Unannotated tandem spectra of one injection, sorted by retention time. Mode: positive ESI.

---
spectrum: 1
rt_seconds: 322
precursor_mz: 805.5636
m_z: [107.9688, 266.9291, 283.8948, 291.1557, 291.9424, 292.1975, 305.9961, 308.9276, 310.9915, 329.2471, 371.2942, 371.4514, 378.9498, 383.6758, 426.9845, 442.8605, 443.1118, 444.1347, 451.4757, 462.9406, 473.3229, 537.3907, 537.4493, 538.4097, 538.4919, 539.3605, 542.1606, 543.8489, 554.1456, 557.7873, 602.7554, 614.2981, 647.2416, 666.1346, 679.6647, 775.4240]
int: [21.9, 19.8, 7.8, 21.9, 6.8, 20.8, 12.5, 6.2, 13.5, 17.7, 18.2, 13.5, 13.5, 19.3, 19.8, 10.4, 18.8, 14.1, 5.7, 20.3, 9.9, 100.0, 26.6, 27.6, 4.7, 23.4, 10.4, 10.4, 10.4, 4.2, 9.9, 17.7, 18.8, 13.5, 11.5, 12.5]

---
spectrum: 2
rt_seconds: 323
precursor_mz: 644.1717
m_z: [112.0224, 125.0040, 126.0125, 152.0250, 156.0121, 157.0276, 165.0116, 166.0156, 167.0251, 168.0251, 170.0308, 182.0204, 183.0254, 193.0115, 199.9942, 209.0144, 210.0195, 211.0324, 213.0477, 225.0345, 227.0031, 233.0473, 242.0283, 242.0571, 244.0670, 257.0093, 274.0222, 279.0018, 281.0290, 296.0561, 303.9836, 319.0170, 322.0398, 350.0324, 410.0593, 437.1956]
int: [40.5, 100.0, 90.6, 42.7, 55.7, 25.2, 38.2, 30.1, 53.4, 25.9, 21.4, 29.1, 22.3, 27.8, 28.1, 21.7, 73.5, 42.7, 22.0, 28.1, 24.9, 32.7, 24.3, 29.4, 25.9, 21.4, 31.4, 30.1, 22.3, 21.4, 22.0, 31.1, 27.5, 36.9, 21.4, 24.6]

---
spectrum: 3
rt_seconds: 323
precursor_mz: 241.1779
m_z: [53.0403, 97.9940, 103.0522, 108.0846, 126.8364, 130.9966, 133.1100, 134.9441, 135.9424, 136.9328, 137.0167, 142.0833, 144.0807, 149.0418, 158.0951, 166.0636, 169.0858, 171.1014, 172.1091, 173.0556, 178.1378, 181.0879, 184.1055, 197.9987, 198.1164, 199.1206, 203.1003]
int: [27.9, 32.0, 34.4, 35.3, 30.3, 32.0, 26.2, 30.3, 46.7, 24.6, 22.1, 24.6, 27.1, 41.8, 40.2, 32.0, 27.1, 100.0, 27.9, 30.3, 32.0, 28.7, 27.1, 38.5, 41.0, 39.4, 51.7]

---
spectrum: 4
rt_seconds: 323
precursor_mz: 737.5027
m_z: [139.8478, 180.8577, 210.0167, 220.0413, 232.0397, 288.9271, 300.9203, 310.0902, 326.8463, 357.0330, 358.8140, 361.1553, 385.1783, 387.8390, 388.8510, 405.8624, 421.1931, 421.7243, 437.1997, 452.2839, 488.8153, 498.8508, 537.3810, 568.1672, 575.9122, 581.9318, 596.0311, 620.1775, 624.7509, 629.2213, 647.8749, 654.2891, 667.2636, 692.5941, 724.0086, 737.5005]
int: [21.2, 7.6, 16.2, 13.7, 16.9, 7.2, 11.5, 12.2, 15.8, 11.5, 13.0, 13.7, 7.6, 14.0, 20.1, 8.6, 13.0, 9.7, 13.7, 7.2, 10.4, 11.5, 13.3, 13.7, 11.5, 13.7, 14.4, 15.5, 19.8, 12.6, 16.6, 11.5, 10.8, 7.9, 9.0, 100.0]

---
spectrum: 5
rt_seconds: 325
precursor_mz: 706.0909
m_z: [88.0929, 105.8819, 124.0610, 135.9262, 162.1778, 182.0051, 182.8142, 200.9249, 229.9614, 234.9471, 239.1175, 259.9284, 262.9670, 264.9652, 270.1875, 270.9405, 272.9591, 288.8966, 304.1397, 311.1179, 314.9350, 348.9745, 358.7423, 359.9033, 361.9038, 364.9461, 365.9406, 388.4742, 390.9045, 437.1971, 438.2001, 513.2358, 558.0105, 559.6927, 646.2091, 657.8881]
int: [34.8, 31.8, 40.2, 29.5, 33.3, 34.8, 39.4, 37.9, 29.5, 32.6, 28.8, 100.0, 29.5, 30.3, 36.4, 34.1, 54.5, 32.6, 34.1, 34.1, 29.5, 28.8, 30.3, 64.4, 56.1, 59.1, 36.4, 31.8, 35.6, 43.9, 40.9, 28.8, 37.9, 28.8, 31.1, 28.8]

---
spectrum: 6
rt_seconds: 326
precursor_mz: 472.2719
m_z: [95.0511, 120.0580, 121.0688, 122.0541, 122.0717, 122.9396, 146.0849, 154.0892, 189.1682, 201.0716, 202.1339, 202.1540, 203.0690, 204.1340, 206.1437, 208.1145, 214.2577, 226.8961, 243.1911, 257.9050, 294.0990, 294.2048, 296.0786, 315.8540, 323.1434, 338.8466, 346.1878, 399.0506, 404.0999, 429.2041]
int: [28.9, 100.0, 8.1, 17.8, 29.6, 29.6, 43.0, 19.3, 29.6, 34.1, 24.4, 46.7, 22.2, 38.5, 31.9, 28.1, 22.2, 34.8, 30.4, 24.4, 39.3, 17.8, 9.6, 14.1, 28.9, 26.7, 3.7, 7.4, 11.1, 32.6]

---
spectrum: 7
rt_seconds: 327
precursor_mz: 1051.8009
m_z: [129.0471, 136.0677, 234.1089, 300.9237, 385.9324, 387.1220, 412.8004, 441.2954, 448.0273, 450.8923, 453.1011, 460.2386, 502.0386, 524.3195, 528.1090, 531.4257, 536.8120, 537.3877, 537.6360, 538.4005, 539.3951, 540.3779, 541.6000, 547.4520, 607.2494, 635.1111, 680.8171, 711.4089, 716.5836, 720.7079, 759.6594, 811.0112, 813.5526, 841.0820, 905.1456, 943.9830]
int: [14.2, 11.2, 9.6, 11.8, 8.5, 9.6, 9.9, 10.4, 10.1, 8.2, 12.1, 10.4, 9.6, 9.3, 9.9, 11.0, 8.8, 100.0, 8.5, 55.6, 8.2, 14.5, 9.3, 13.4, 8.5, 11.2, 15.3, 11.2, 9.3, 11.2, 7.9, 9.6, 7.9, 9.9, 9.9, 12.9]

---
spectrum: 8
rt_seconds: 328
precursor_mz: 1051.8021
m_z: [80.9330, 129.0494, 287.1368, 300.7961, 312.6610, 455.1244, 459.7430, 464.0462, 488.0851, 491.7504, 493.9906, 507.9920, 533.3408, 534.9876, 537.3935, 538.3956, 539.3912, 540.4290, 542.1562, 543.8258, 552.7364, 598.7504, 612.7059, 621.1097, 727.6925, 738.7406, 754.6485, 766.7912, 775.5184, 854.6376, 904.0204, 906.1042, 944.0372, 944.9756, 993.7527, 1027.9607]
int: [7.4, 11.3, 11.7, 12.4, 8.5, 6.9, 6.7, 6.7, 11.5, 7.4, 7.8, 9.0, 8.3, 8.7, 100.0, 38.8, 13.3, 8.0, 8.5, 7.1, 7.8, 9.0, 7.8, 9.2, 8.3, 10.1, 8.0, 7.1, 8.0, 7.6, 8.3, 6.7, 9.9, 8.3, 8.5, 9.2]

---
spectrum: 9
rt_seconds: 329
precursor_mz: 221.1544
m_z: [55.0404, 95.0453, 105.0696, 109.0988, 114.9419, 119.0819, 121.0688, 127.0629, 133.0135, 134.9672, 136.0840, 137.0539, 138.0671, 139.0769, 149.0582, 151.0727, 155.0642, 166.0944, 169.0263, 178.9543, 179.1087, 191.0701, 202.0521, 203.0833, 205.0992, 207.0306, 209.0113]
int: [5.3, 42.6, 57.5, 41.5, 52.1, 41.5, 62.7, 29.8, 45.8, 35.1, 44.7, 42.6, 20.2, 40.4, 38.3, 46.8, 47.9, 30.9, 11.7, 20.2, 100.0, 55.3, 33.0, 53.2, 34.0, 31.9, 42.6]

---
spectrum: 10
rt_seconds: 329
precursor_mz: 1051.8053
m_z: [132.1129, 136.0747, 197.8783, 216.9171, 238.0415, 250.1713, 258.9482, 312.1685, 361.0229, 366.9694, 375.9299, 387.9998, 437.1877, 477.4194, 478.9384, 490.3170, 530.6827, 537.3909, 538.4003, 538.9354, 539.5085, 540.3965, 546.1582, 569.9286, 718.7858, 730.4763, 750.4879, 753.9105, 769.7039, 784.2837, 898.5053, 937.7941, 941.3142, 943.9880, 953.4315, 991.8086]
int: [13.6, 15.5, 8.2, 9.0, 8.2, 13.3, 10.1, 10.3, 10.9, 13.6, 9.8, 9.0, 17.7, 12.8, 16.6, 8.2, 13.6, 100.0, 53.5, 10.6, 10.6, 20.4, 8.4, 9.5, 12.0, 13.9, 10.9, 9.5, 9.0, 14.1, 9.0, 15.8, 9.0, 9.0, 10.9, 11.1]

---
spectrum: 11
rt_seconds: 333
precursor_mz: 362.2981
m_z: [99.0806, 102.0907, 123.1179, 128.1082, 140.9089, 145.0502, 158.1001, 158.9170, 164.0282, 165.0187, 166.0071, 178.0899, 188.9411, 195.0689, 198.9664, 198.9885, 202.1067, 210.1061, 224.8979, 226.8991, 243.1476, 245.1161, 262.1382, 269.2134, 273.9974, 275.9931, 278.1759, 278.9898, 283.2593, 284.2637, 335.1710, 335.2147, 340.3000, 340.3358, 341.2359, 341.3278]
int: [43.9, 73.5, 51.0, 52.1, 36.7, 85.7, 41.8, 39.8, 38.8, 83.7, 33.7, 33.7, 33.7, 34.7, 44.9, 38.8, 86.7, 39.8, 44.9, 36.7, 45.9, 32.6, 36.7, 36.7, 36.7, 41.8, 35.7, 45.9, 100.0, 92.9, 35.7, 37.7, 77.5, 51.0, 36.7, 66.3]

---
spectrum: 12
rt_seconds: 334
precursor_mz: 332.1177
m_z: [64.0494, 71.9843, 89.0557, 123.0424, 128.0024, 140.9893, 141.0197, 154.0178, 155.0171, 156.0109, 156.0447, 157.0134, 159.0400, 167.8767, 170.0601, 180.0341, 180.0689, 189.9053, 198.0521, 202.0351, 204.0373, 205.0459, 215.0421, 218.0422, 219.0533, 221.0521, 230.0461, 233.0311, 235.0325, 241.0860, 249.0298, 259.0249, 268.1336, 276.0521, 277.0352, 278.0482]
int: [20.4, 20.4, 23.8, 100.0, 19.9, 27.7, 29.6, 96.1, 21.4, 33.5, 19.4, 19.4, 26.2, 22.8, 25.2, 19.4, 22.8, 25.7, 21.4, 20.9, 21.4, 20.9, 25.7, 26.2, 19.9, 21.9, 20.4, 29.1, 38.4, 24.3, 19.9, 20.4, 34.5, 73.3, 22.8, 34.0]

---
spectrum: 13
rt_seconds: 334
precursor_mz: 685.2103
m_z: [135.0573, 155.0716, 157.0258, 157.9950, 264.9816, 283.1172, 285.9507, 292.1464, 298.0404, 300.0404, 318.0544, 339.1104, 339.2240, 342.9586, 347.9823, 350.0348, 352.9378, 354.0986, 355.1004, 356.0882, 356.1608, 370.0180, 372.1152, 374.8269, 395.1161, 401.1365, 403.1721, 414.9300, 430.9872, 441.3078, 450.8119, 484.5428, 491.0177, 531.0585, 569.0354, 569.3963]
int: [12.8, 14.7, 11.5, 10.7, 8.6, 8.0, 12.0, 14.4, 18.7, 10.7, 8.3, 11.0, 8.3, 9.1, 12.6, 8.6, 9.6, 100.0, 14.7, 21.4, 8.8, 8.3, 9.1, 10.2, 8.0, 8.8, 9.1, 9.9, 13.1, 9.6, 9.4, 9.4, 12.3, 13.6, 9.4, 8.8]

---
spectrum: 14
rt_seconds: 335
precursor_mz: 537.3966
m_z: [111.9739, 139.0251, 149.8641, 154.9997, 175.9898, 185.7863, 193.1694, 196.9442, 207.0276, 211.2009, 214.1236, 216.9756, 222.1424, 250.9178, 259.0313, 293.0247, 312.3442, 321.9065, 327.1917, 337.2291, 338.1984, 338.8759, 357.0967, 357.1418, 369.2030, 370.1865, 374.8423, 388.8860, 394.8274, 395.4683, 415.9036, 433.9447, 534.2601, 537.3921]
int: [15.6, 12.4, 9.1, 9.1, 15.6, 11.2, 12.7, 8.9, 10.9, 10.9, 10.6, 10.3, 10.0, 10.9, 10.0, 13.9, 8.6, 10.9, 9.4, 15.9, 11.5, 11.2, 11.2, 13.0, 25.4, 8.6, 16.5, 8.6, 12.1, 10.6, 10.9, 14.7, 10.0, 100.0]

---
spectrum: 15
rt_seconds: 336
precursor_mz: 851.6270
m_z: [75.9553, 210.0426, 288.9404, 291.0146, 324.9669, 326.8317, 337.2876, 339.3230, 340.2916, 347.1994, 369.1877, 388.1681, 398.1325, 437.1282, 442.8854, 454.3601, 466.7896, 494.2646, 496.9009, 511.6542, 517.0211, 518.2438, 523.9411, 536.8994, 537.3907, 537.4733, 537.5084, 538.3926, 539.3900, 624.7406, 641.9053, 654.8589, 675.9925, 796.4589, 808.0012, 808.9978]
int: [5.7, 5.9, 6.0, 7.5, 6.1, 5.3, 7.0, 6.7, 5.6, 7.1, 5.3, 9.3, 5.0, 5.2, 5.0, 6.7, 5.0, 5.2, 5.9, 6.6, 6.4, 6.0, 5.3, 7.3, 100.0, 7.4, 5.2, 48.1, 7.7, 6.1, 5.4, 5.4, 5.4, 5.9, 23.9, 9.3]

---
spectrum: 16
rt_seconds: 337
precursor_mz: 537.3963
m_z: [120.0002, 131.0854, 139.0252, 144.8605, 145.0786, 153.0853, 181.9942, 186.9846, 203.1682, 209.0515, 217.1721, 227.1240, 232.8922, 238.9482, 265.0788, 265.9804, 286.9175, 287.0220, 308.0256, 316.2254, 317.3378, 321.9208, 327.2421, 331.9648, 365.9976, 369.3675, 372.8758, 407.0378, 415.2220, 425.2629, 434.2575, 441.9854, 454.9238, 479.2038, 492.1076, 537.3889]
int: [15.2, 16.6, 12.5, 10.1, 12.2, 16.6, 12.8, 14.9, 13.5, 13.2, 17.9, 15.5, 14.5, 11.8, 12.8, 12.5, 11.5, 13.5, 18.2, 13.9, 15.9, 9.8, 15.2, 16.2, 20.3, 10.5, 10.1, 17.2, 10.5, 18.6, 11.8, 10.8, 11.2, 15.5, 12.2, 100.0]

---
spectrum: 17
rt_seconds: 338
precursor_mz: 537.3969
m_z: [102.0988, 109.1009, 116.9802, 122.0915, 130.0553, 137.0749, 153.9954, 170.0992, 183.0323, 185.0059, 198.9633, 219.0947, 225.0472, 227.1181, 274.9753, 288.1394, 290.8281, 300.7374, 308.1271, 335.3715, 343.1248, 350.8920, 359.9196, 360.8604, 362.2947, 380.1519, 380.9595, 395.0135, 395.4844, 406.1070, 416.2855, 450.8629, 451.4928, 453.9712, 535.3259, 537.3936]
int: [16.5, 18.7, 19.0, 17.1, 14.6, 17.1, 13.7, 15.9, 10.9, 10.3, 10.9, 13.7, 11.8, 11.8, 13.7, 13.4, 15.3, 12.5, 11.2, 14.0, 12.8, 12.2, 11.8, 12.2, 13.4, 12.2, 13.7, 14.3, 18.1, 11.5, 14.3, 13.4, 13.1, 12.8, 12.8, 100.0]

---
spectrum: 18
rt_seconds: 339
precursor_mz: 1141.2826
m_z: [81.9298, 150.0177, 152.0234, 157.0335, 167.0255, 174.0415, 178.0052, 179.0107, 192.0425, 196.9220, 206.0256, 210.0339, 211.0112, 213.0301, 229.9917, 235.0256, 236.0319, 240.0120, 249.0205, 267.0531, 289.2452, 335.9966, 372.0886, 376.0699, 382.0620, 408.0836, 410.0577, 411.0667, 422.0570, 423.0598, 436.0753, 454.1101, 558.1266, 559.0997, 584.1568, 653.1390]
int: [20.8, 22.4, 35.6, 20.0, 23.2, 20.4, 27.6, 26.4, 22.4, 23.2, 27.2, 100.0, 20.8, 26.0, 20.8, 42.8, 32.4, 24.4, 20.0, 51.2, 23.6, 22.8, 23.6, 23.2, 22.4, 22.8, 40.8, 28.0, 34.0, 46.4, 63.2, 22.4, 21.2, 21.6, 24.4, 34.0]

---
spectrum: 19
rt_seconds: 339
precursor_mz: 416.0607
m_z: [52.9186, 57.9362, 94.9580, 103.0482, 105.0675, 107.0901, 126.9508, 133.0641, 133.1008, 134.0657, 135.0691, 135.1546, 145.8973, 146.0512, 151.0678, 152.0896, 174.1229, 199.9950, 205.0850, 207.0306, 209.1696, 214.1325, 218.8649, 232.9167, 233.1203, 266.9487, 272.8441, 273.7752, 286.2674, 303.3489, 332.1644, 349.1382, 356.8337, 358.8819, 404.2081, 414.3872]
int: [5.7, 9.0, 5.3, 6.8, 23.0, 9.4, 9.2, 100.0, 6.8, 14.5, 8.8, 6.8, 9.6, 9.0, 9.2, 11.4, 10.7, 11.2, 8.1, 10.7, 10.7, 12.9, 6.1, 8.3, 6.4, 8.3, 5.3, 8.1, 5.5, 5.9, 5.5, 4.2, 8.8, 7.0, 7.9, 6.1]

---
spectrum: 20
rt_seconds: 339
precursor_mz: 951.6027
m_z: [232.0124, 257.1609, 278.9500, 311.0618, 313.1821, 343.0731, 377.3050, 390.1315, 402.7369, 436.1678, 436.7042, 437.1949, 438.1985, 438.2736, 438.3153, 439.1824, 457.5351, 478.8426, 524.9670, 536.7430, 537.4077, 538.3722, 538.4077, 539.3674, 539.4034, 561.9600, 571.5026, 625.8757, 649.3702, 679.0994, 680.8484, 731.0143, 759.1002, 781.0820, 847.9072, 852.2072]
int: [19.1, 17.2, 21.4, 14.4, 19.5, 14.4, 18.1, 35.4, 17.2, 23.7, 14.4, 100.0, 44.7, 17.7, 14.0, 14.9, 23.7, 20.5, 22.3, 16.7, 53.0, 14.9, 34.0, 17.2, 17.2, 16.7, 18.6, 20.5, 16.7, 15.8, 14.4, 17.7, 16.3, 15.3, 18.1, 14.4]

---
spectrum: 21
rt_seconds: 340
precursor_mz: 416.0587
m_z: [58.8962, 91.0465, 101.9360, 105.0695, 106.0766, 119.0798, 120.0854, 123.1207, 130.9785, 132.9471, 133.0639, 133.0963, 133.8620, 134.0704, 139.9067, 154.0374, 168.1038, 204.9882, 212.1190, 218.7649, 234.9045, 248.0824, 249.0803, 271.1209, 272.9395, 281.0250, 312.1124, 313.2034, 325.1252, 331.2004, 345.2407, 352.1758, 355.0502, 379.8262, 391.1899, 406.1473]
int: [12.2, 51.4, 47.7, 28.0, 39.3, 34.6, 29.0, 14.0, 33.6, 35.5, 100.0, 61.7, 33.6, 54.2, 28.0, 40.2, 15.9, 11.2, 28.0, 29.9, 42.1, 43.0, 29.9, 39.3, 33.6, 24.3, 16.8, 12.2, 44.8, 34.6, 45.8, 28.0, 30.8, 43.9, 17.8, 16.8]

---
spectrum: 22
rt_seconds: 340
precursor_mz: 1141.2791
m_z: [47.0067, 141.0272, 150.0118, 152.0255, 156.0175, 172.0465, 179.0130, 182.0354, 185.7865, 195.0163, 198.0336, 208.0347, 209.0114, 210.0347, 211.0420, 219.0383, 228.0409, 235.0292, 236.0308, 241.0366, 251.0069, 262.0512, 265.2119, 267.0524, 302.0570, 352.0900, 376.0524, 382.0587, 404.0587, 410.0579, 422.0517, 428.0643, 436.0750, 454.0917, 477.1110, 743.3843]
int: [41.5, 34.9, 59.2, 50.0, 52.0, 48.7, 64.5, 50.0, 37.5, 40.1, 35.5, 38.2, 51.3, 63.8, 58.5, 44.1, 52.6, 44.1, 77.6, 40.1, 55.9, 36.2, 35.5, 59.9, 46.0, 36.2, 39.5, 42.1, 46.7, 94.7, 38.2, 49.3, 100.0, 37.5, 49.3, 35.5]

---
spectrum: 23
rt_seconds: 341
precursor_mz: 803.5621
m_z: [156.0025, 159.1756, 274.1079, 289.1518, 290.0073, 291.1662, 291.2050, 313.1257, 313.1820, 317.8522, 329.2327, 346.2693, 350.0089, 369.9952, 370.2020, 393.7526, 406.1070, 407.1946, 432.9729, 446.1714, 453.5249, 486.3453, 521.2797, 530.3618, 537.3895, 537.5989, 538.2887, 538.3992, 538.5242, 539.3829, 539.3994, 541.2481, 541.3963, 541.4287, 549.1764, 719.9495]
int: [3.7, 3.4, 3.5, 5.6, 3.3, 3.3, 3.8, 3.4, 3.5, 3.5, 4.9, 3.1, 3.2, 3.5, 3.9, 4.6, 4.3, 4.1, 3.5, 3.5, 4.2, 3.7, 4.1, 3.2, 100.0, 4.5, 4.3, 39.4, 4.2, 13.0, 8.2, 4.0, 3.5, 3.3, 4.4, 4.4]

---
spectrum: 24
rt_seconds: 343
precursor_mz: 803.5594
m_z: [58.0499, 233.1476, 248.9765, 259.1147, 283.9384, 286.9109, 289.1538, 289.2249, 300.8789, 309.0326, 339.2022, 341.9644, 371.1945, 385.3892, 413.2494, 420.7715, 424.1310, 488.7933, 491.4767, 495.1502, 506.3783, 519.7721, 531.9995, 533.0650, 537.3056, 537.3925, 538.2149, 538.3986, 538.6998, 539.4016, 578.9061, 627.3205, 654.4977, 682.0382, 693.8989, 694.7065]
int: [7.0, 7.7, 9.8, 10.1, 8.8, 9.0, 7.4, 10.3, 8.3, 7.9, 12.0, 10.5, 11.6, 9.4, 7.2, 7.7, 8.3, 9.0, 8.8, 10.3, 7.9, 8.5, 8.5, 9.8, 7.9, 100.0, 10.1, 37.2, 9.2, 9.0, 7.9, 7.2, 10.5, 7.2, 9.4, 10.5]

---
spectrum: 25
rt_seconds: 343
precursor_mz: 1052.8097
m_z: [108.0432, 129.0560, 294.7172, 344.0470, 370.2595, 390.8394, 409.3341, 432.1947, 443.1915, 453.0372, 471.6962, 471.9124, 478.3157, 485.3232, 498.4597, 508.8132, 523.8458, 535.4618, 537.3904, 537.9286, 538.3969, 538.4966, 539.3928, 540.3956, 542.3878, 543.5659, 550.2824, 573.8602, 580.1135, 627.4053, 704.8786, 866.9586, 915.3901, 922.6970, 944.0151, 944.9999]
int: [4.9, 3.8, 3.2, 3.5, 4.9, 3.8, 3.8, 3.8, 4.0, 3.9, 3.2, 4.7, 3.3, 3.4, 4.8, 3.2, 3.5, 4.1, 100.0, 4.3, 37.9, 4.3, 16.5, 5.1, 4.1, 3.2, 3.6, 3.5, 3.4, 3.9, 3.3, 4.5, 3.3, 3.9, 4.9, 3.3]

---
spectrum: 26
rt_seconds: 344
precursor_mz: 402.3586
m_z: [130.0508, 134.0993, 156.9811, 164.9115, 167.1118, 184.1137, 187.0800, 199.0561, 233.0110, 245.0384, 258.9451, 261.0568, 272.9330, 281.8764, 283.2625, 284.0325, 284.2713, 286.9953, 288.2814, 289.1505, 299.1416, 315.0730, 317.2105, 335.2223, 355.1853, 379.0547, 379.2019, 400.2326]
int: [24.2, 23.7, 8.8, 22.3, 29.8, 25.1, 4.2, 20.5, 16.3, 14.9, 19.5, 7.9, 19.5, 7.4, 100.0, 7.9, 15.8, 3.3, 19.5, 26.5, 14.0, 10.2, 15.3, 14.0, 15.8, 11.2, 3.3, 14.4]

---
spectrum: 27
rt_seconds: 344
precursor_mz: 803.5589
m_z: [164.0233, 250.1809, 289.1505, 291.1848, 322.0640, 356.8978, 360.9664, 375.9958, 376.1154, 378.8532, 405.2373, 421.9330, 436.1721, 459.2014, 462.7953, 463.0522, 483.9521, 499.3846, 503.7485, 509.7522, 515.8367, 528.4433, 537.0292, 537.3917, 538.3891, 539.4210, 539.7215, 540.4014, 541.5773, 547.2847, 548.7944, 574.1085, 607.3234, 677.9695, 737.4000, 762.3229]
int: [15.6, 14.1, 11.3, 15.2, 18.0, 10.9, 16.8, 10.9, 12.1, 11.7, 12.5, 13.7, 11.7, 13.7, 20.3, 16.4, 19.9, 13.7, 14.5, 10.9, 12.5, 12.1, 12.5, 100.0, 77.0, 28.9, 18.4, 17.2, 11.7, 10.9, 12.9, 15.6, 12.5, 18.0, 10.9, 10.9]

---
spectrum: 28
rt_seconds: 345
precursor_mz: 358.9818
m_z: [59.9934, 75.0509, 88.0201, 99.9483, 116.0285, 116.0511, 130.0621, 131.0514, 135.0621, 147.9916, 171.1053, 191.0454, 192.9068, 203.0323, 212.8443, 213.9608, 216.9816, 225.2862, 229.1233, 229.9736, 231.9639, 232.1610, 233.1021, 233.8867, 242.0782, 264.8943, 283.2514, 287.0728, 293.1783, 296.7675, 312.1967, 312.2917, 315.1012, 339.2030, 341.0928, 341.1295]
int: [13.5, 14.0, 25.3, 14.8, 19.7, 100.0, 20.1, 21.4, 10.5, 15.3, 14.0, 15.3, 17.5, 15.3, 24.5, 5.2, 17.5, 4.4, 14.8, 14.8, 15.3, 15.7, 24.5, 16.6, 16.6, 22.3, 14.8, 17.5, 19.7, 15.7, 12.2, 17.0, 18.3, 11.8, 9.6, 13.5]

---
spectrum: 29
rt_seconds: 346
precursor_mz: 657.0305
m_z: [55.9850, 100.0419, 116.0532, 117.0549, 118.0485, 154.0103, 165.0214, 207.0937, 220.2511, 229.9701, 230.9677, 231.9743, 232.9714, 239.9670, 241.9646, 252.9588, 255.2622, 283.0371, 297.1346, 305.0639, 310.9074, 320.0384, 338.2280, 349.1941, 358.9800, 359.9796, 360.9774, 361.1857, 361.9753, 362.9684, 363.9767, 387.1614, 458.2550, 488.8683, 514.2195, 654.3809]
int: [10.1, 9.6, 85.7, 13.0, 9.8, 10.1, 10.1, 9.8, 12.1, 30.4, 9.8, 17.9, 9.2, 25.7, 14.5, 10.7, 8.5, 10.1, 8.9, 8.7, 10.5, 9.2, 11.4, 8.7, 100.0, 17.4, 90.1, 9.2, 22.8, 16.8, 11.0, 8.7, 11.0, 9.8, 11.4, 11.6]

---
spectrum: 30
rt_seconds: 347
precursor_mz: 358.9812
m_z: [85.1110, 88.0182, 102.0908, 115.9599, 116.0546, 117.0513, 123.1671, 135.0760, 137.9946, 140.8712, 148.0255, 148.9519, 150.0178, 164.0615, 171.8768, 175.0987, 176.9603, 182.0911, 185.0168, 186.9357, 191.0949, 196.9919, 209.8697, 260.0608, 260.8831, 264.0592, 268.2935, 273.0151, 283.1777, 289.0896, 307.2579, 309.2987, 311.2831, 340.2295, 340.3186, 342.2332]
int: [20.8, 18.5, 15.6, 19.0, 100.0, 15.6, 17.5, 14.2, 19.0, 15.2, 24.6, 18.5, 11.8, 19.4, 16.1, 27.5, 19.4, 22.3, 19.9, 21.3, 21.3, 24.6, 15.6, 20.8, 18.0, 11.4, 20.4, 17.5, 12.3, 13.7, 18.0, 16.1, 14.2, 8.5, 18.0, 17.5]

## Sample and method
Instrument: maXis
Extract: methanol
Run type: standard
Dose: 10 µM
Project: NIH Pharmacologically Active Library
